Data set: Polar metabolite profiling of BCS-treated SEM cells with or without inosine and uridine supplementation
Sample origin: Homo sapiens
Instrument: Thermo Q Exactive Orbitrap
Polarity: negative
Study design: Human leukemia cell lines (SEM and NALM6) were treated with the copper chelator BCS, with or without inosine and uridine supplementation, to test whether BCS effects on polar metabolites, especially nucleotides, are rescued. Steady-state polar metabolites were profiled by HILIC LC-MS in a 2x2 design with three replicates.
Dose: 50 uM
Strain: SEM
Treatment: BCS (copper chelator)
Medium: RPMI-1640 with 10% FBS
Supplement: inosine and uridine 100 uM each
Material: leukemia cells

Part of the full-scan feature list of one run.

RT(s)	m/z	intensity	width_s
77	141.093	3.2e4	30
77	388.969	2.5e4	35
77	251.096	2.4e4	12
77	285.271	2.3e4	38
77	161.047	2.2e4	8
77	215.998	1.9e4	12
78	180.031	3.0e4	19
78	192.024	2.1e4	11
79	112.989	1.3e5	13
79	139.011	3.2e4	32
79	73.017	2.2e4	20
81	136.053	3.2e4	22
82	396.970	8.0e4	44
82	337.311	2.2e4	26
83	594.963	3.1e4	48
83	319.899	2.1e4	14
83	224.166	2.0e4	23
84	208.986	2.6e4	22
84	353.200	2.0e4	10
85	106.042	2.0e5	5
85	120.058	3.3e4	12
85	92.026	3.1e4	13
85	163.063	2.8e4	18
85	135.046	2.7e4	40
85	806.595	2.5e4	25
85	179.011	2.4e4	90
85	197.098	2.4e4	18
85	198.987	2.3e4	11
85	216.993	2.3e4	25
85	134.037	2.3e4	17
87	124.005	4.3e4	13
87	223.134	2.0e4	7
87	360.888	2.0e4	24
88	94.984	3.1e4	10
88	167.000	2.3e4	17
88	213.114	2.3e4	22
88	130.052	2.1e4	5
88	190.037	2.1e4	24
89	293.139	3.8e4	100
89	330.980	3.1e4	88
89	164.000	3.1e4	91
89	147.021	2.9e4	98
89	209.003	2.6e4	6
89	170.029	2.5e4	31
89	227.093	2.3e4	10
90	163.078	8.1e4	85
90	113.062	2.7e4	48
90	282.252	2.5e4	18
90	191.109	2.0e4	31
90	309.101	1.9e4	16
91	138.021	6.8e5	18
91	217.043	4.9e4	77
91	124.005	4.5e4	6
91	180.990	3.5e4	100
91	243.160	2.4e4	28
91	155.987	2.3e4	23
91	227.185	2.2e4	20
91	108.023	2.0e4	17
91	206.047	2.0e4	8
93	396.970	1.1e5	11
93	200.175	3.2e4	72
93	155.011	2.6e4	7
93	179.996	2.3e4	46
93	196.026	2.1e4	18
93	264.160	2.1e4	8
93	172.026	2.0e4	12
94	328.184	2.7e4	18
94	644.961	2.2e4	17
94	119.036	2.1e4	18
94	253.145	1.9e4	18
95	458.909	3.9e4	82
95	215.093	2.9e4	18
95	201.078	2.9e4	30
95	164.985	2.3e4	25
95	251.096	2.2e4	13
95	103.040	2.0e4	11
95	319.899	1.9e4	8
96	394.944	3.3e4	10
96	249.150	3.0e4	37
96	229.145	2.3e4	13
96	165.998	2.1e4	19
96	208.986	2.1e4	10
96	149.110	2.0e4	8
96	76.988	2.0e4	11
96	210.932	2.0e4	32
96	155.109	1.9e4	11
97	161.047	2.1e4	5
99	124.005	4.3e4	14
99	266.151	2.2e4	29
99	153.994	2.1e4	10
99	238.128	2.0e4	12
100	428.932	4.2e4	46
100	791.944	3.5e4	13
102	241.029	2.6e4	70
102	227.166	2.6e4	61
102	288.975	2.4e4	6
103	199.135	3.0e4	94
105	790.941	5.9e4	30
106	259.977	1.0e5	74
106	707.144	9.8e4	8
106	98.509	6.9e4	5
107	818.972	1.2e5	5
108	332.174	3.9e5	7
108	865.508	3.8e5	9
108	821.535	1.8e5	6
108	221.082	1.2e5	73
108	121.000	8.0e4	7
108	164.990	5.1e4	7
109	883.539	1.6e6	20
109	484.305	8.0e5	9
109	836.549	5.9e5	20
109	857.524	3.0e5	9
109	868.528	1.2e5	7
109	778.580	7.6e4	3
111	654.303	1.4e6	10
111	787.537	3.4e5	9
111	911.567	2.8e5	8
111	749.536	2.5e5	6
111	774.538	2.3e5	7
111	98.509	1.5e5	5
111	313.165	1.3e5	7
112	747.520	5.9e5	14
112	309.174	1.5e5	5
113	766.544	1.3e6	49
113	122.991	4.0e5	7
114	887.565	1.7e6	21
114	265.148	1.6e6	15
114	861.554	9.0e5	9
114	764.527	8.7e5	32
114	722.515	5.8e5	9
115	749.192	1.5e6	19
115	735.175	1.4e6	21
115	863.571	9.2e5	18
115	870.591	9.2e5	23
115	790.553	8.1e5	12
115	334.001	7.3e5	24
115	835.536	5.8e5	12
115	837.553	4.0e5	10
116	297.153	1.4e6	22
116	821.578	1.1e6	44
116	281.249	1.1e6	17
116	108.004	9.3e5	6
116	94.336	5.8e5	16
117	818.559	1.1e6	18
117	786.533	7.7e5	28
117	316.011	7.1e5	10
117	230.995	7.1e5	14
117	844.574	6.1e5	10
117	269.248	5.5e5	8
117	416.947	5.4e5	10
119	80.965	1.7e6	176
119	383.008	1.5e6	19
119	122.992	1.0e6	16
119	847.595	1.0e6	18
119	423.043	9.9e5	22
119	154.997	9.9e5	14
119	750.549	9.2e5	29
119	279.160	8.0e5	17
119	506.978	7.1e5	22
120	878.976	1.7e6	10
120	318.998	1.7e6	17
120	168.967	1.7e6	18
120	353.974	9.8e5	18
120	106.996	9.5e5	7
120	312.172	9.3e5	9
120	150.016	9.2e5	26
120	760.518	7.5e5	20
120	373.991	4.9e5	8
120	185.156	3.4e5	17
121	94.226	1.7e6	18
121	382.997	1.6e6	14
121	94.113	1.6e6	17
121	105.752	1.6e6	21
121	290.990	1.4e6	14
121	108.004	1.1e6	9
121	363.978	7.2e5	16
121	721.159	7.1e5	15
121	154.964	6.7e5	17
122	199.171	1.6e6	11
122	257.989	1.5e6	19
122	94.753	1.4e6	21
122	185.970	1.3e6	18
122	251.096	1.2e6	19
122	547.962	1.1e6	13
122	210.041	1.0e6	40
122	767.547	8.7e5	20
122	135.987	8.0e5	15
122	742.542	7.2e5	26
122	225.011	7.1e5	19
122	94.224	6.6e5	18
122	750.196	6.0e5	23
122	94.335	5.4e5	17
122	284.260	5.4e5	15
122	182.029	5.1e5	29
123	763.565	1.3e6	9
123	792.543	1.1e6	37
123	332.993	9.1e5	15
123	289.024	8.4e5	16
123	94.996	6.7e5	5
123	391.023	6.7e5	23
123	675.103	6.6e5	13
123	868.987	5.5e5	11
123	722.516	4.9e5	34
124	124.000	1.4e6	21
124	171.140	1.3e6	17
124	426.987	1.2e6	19
124	848.606	1.2e6	51
124	135.031	1.1e6	17
124	110.992	8.2e5	14
124	482.254	7.5e5	15
124	868.575	7.4e5	34
124	154.049	3.1e5	25
125	179.018	1.1e6	15
125	329.191	9.1e5	19
125	448.306	7.1e5	10
125	378.816	7.0e5	8
125	261.995	6.3e5	9
125	763.208	6.0e5	24
125	798.252	5.5e5	16
125	89.024	5.4e5	29
125	241.218	4.3e5	8
127	336.327	5.0e5	49
128	682.014	1.1e6	16
128	153.993	1.1e6	19
128	498.289	6.5e5	10
128	673.369	5.1e5	13
128	723.519	5.0e5	9
130	289.101	7.3e5	9
130	156.997	3.0e5	16
131	333.091	1.7e6	14
131	212.076	1.4e6	28
131	205.160	7.6e5	17
131	201.114	3.4e5	13
132	221.082	4.9e5	14
132	485.992	4.6e5	28
132	736.177	3.5e5	13
133	129.093	1.3e6	9
133	422.765	7.8e5	23
133	175.026	6.8e5	59
133	158.128	4.7e5	13
133	760.518	3.8e5	22
133	761.422	2.8e5	5
133	236.039	2.4e5	6
135	171.104	8.9e5	13
135	482.253	4.1e5	17
135	629.341	3.2e5	9
136	276.011	9.2e5	9
136	165.042	6.4e5	13
136	822.582	3.9e5	25
136	226.182	3.8e5	15
136	844.575	3.7e5	33
137	438.991	6.5e5	18
137	241.085	4.6e5	8
137	166.016	3.8e5	23
137	836.549	3.6e5	8
137	416.947	2.8e5	11
138	135.058	1.6e6	5
138	108.004	5.8e5	6
138	765.531	4.1e5	14
138	421.037	3.3e5	22
138	81.046	3.1e5	11
138	163.078	3.0e5	14
138	394.006	2.2e5	16
139	241.145	8.5e5	7
139	350.015	8.0e5	17
139	173.119	6.4e5	16
139	243.160	5.5e5	6
139	157.088	4.7e5	16
139	258.171	4.7e5	18
139	254.698	4.1e5	8
139	256.156	2.7e5	6
139	868.987	2.6e5	23
139	138.003	2.6e5	20
139	214.001	2.4e5	22
139	165.021	2.2e5	40
140	530.035	4.6e5	9
140	316.010	3.8e5	16
140	321.002	3.6e5	17
140	838.564	3.3e5	9
140	268.983	2.4e5	7
141	129.057	1.5e6	14
141	121.042	9.9e5	18
141	834.532	4.0e5	10
141	206.005	3.9e5	9
141	471.032	3.8e5	16
141	689.154	3.3e5	13
141	284.260	3.0e5	22
141	207.013	2.9e5	14
143	260.028	1.3e6	22
143	237.052	1.1e6	10
143	165.068	1.1e6	18
143	277.029	8.2e5	15
143	149.037	6.9e5	10
143	141.984	6.6e5	10
143	201.973	5.3e5	13
143	108.004	5.3e5	6
143	127.986	4.9e5	7
143	166.055	4.6e5	47
143	745.561	4.3e5	18
143	520.072	4.0e5	16
143	422.941	3.1e5	8
143	176.036	2.8e5	7
143	226.004	2.8e5	13
143	201.992	1.7e5	8
144	199.976	1.4e6	10
144	161.037	1.3e6	10
144	125.989	1.1e6	9
144	274.003	1.0e6	41
144	192.013	9.9e5	10
144	122.992	6.4e5	16
144	849.610	5.2e5	21
144	126.997	5.0e5	8
144	378.960	4.2e5	8
144	244.017	2.5e5	9
144	219.176	2.1e5	17
145	623.981	6.9e5	7
145	423.222	5.6e5	25
145	379.197	4.7e5	25
145	185.083	4.1e5	16
145	834.985	3.7e5	9
145	750.196	3.5e5	13
145	110.026	2.9e5	9
145	794.554	2.9e5	10
145	227.998	2.5e5	20
146	192.068	8.0e5	10
146	122.026	3.5e5	46
146	289.102	2.7e5	14
146	334.980	2.0e5	15
147	121.000	8.2e5	13
147	350.016	5.7e5	10
147	842.560	3.7e5	29
147	177.032	3.5e5	22
147	498.289	3.4e5	11
147	106.996	2.1e5	7
147	187.062	1.5e5	17
148	519.068	9.9e5	22
148	536.095	2.9e5	12
148	227.130	1.8e5	21
148	213.965	1.7e5	9
148	169.088	1.5e5	5
150	269.131	2.6e5	10
150	158.128	2.6e5	15
150	765.531	2.5e5	25
150	161.010	2.0e5	23
151	647.990	1.3e6	27
151	182.988	3.2e5	10
151	137.026	3.1e5	14
151	423.052	3.0e5	5
151	716.526	2.5e5	23
151	153.994	2.3e5	10
151	187.098	1.6e5	16
152	260.530	4.5e5	17
152	153.994	4.4e5	24
152	649.987	2.7e5	14
152	413.942	2.0e5	24
152	244.155	1.3e5	20
152	131.073	1.3e5	17
153	381.981	9.0e5	14
153	101.061	2.8e5	16
153	137.062	1.7e5	17
153	213.150	1.6e5	10
153	177.093	1.6e5	13
153	629.340	1.4e5	8
154	748.532	4.3e5	25
154	888.572	3.8e5	6
154	364.061	2.9e5	9
154	211.098	2.9e5	13
154	723.519	2.9e5	17
154	834.532	2.5e5	5
154	776.562	2.1e5	8
154	151.041	1.7e5	20
154	199.098	1.4e5	15
154	221.155	1.2e5	8
155	135.031	1.3e6	40
155	190.055	5.6e5	16
155	226.182	2.5e5	28
155	191.021	2.2e5	21
155	157.052	1.7e5	7
155	845.578	1.4e5	18
156	648.983	7.0e5	23
156	172.992	3.7e5	10
156	236.039	1.6e5	14
158	170.003	5.7e5	14
158	149.999	4.9e5	13
158	229.145	3.1e5	21
158	95.980	2.8e5	44
158	257.140	1.8e5	14
158	201.114	1.7e5	18
158	654.303	1.4e5	15
158	237.125	1.3e5	9
159	147.058	2.2e5	20
159	122.008	2.2e5	22
159	310.003	2.1e5	14
159	71.890	1.8e5	18
159	94.226	1.3e5	5
159	183.103	1.2e5	14
159	140.037	1.0e5	18
159	74.025	9.0e4	6
160	186.114	9.4e5	20
160	122.992	5.4e5	9
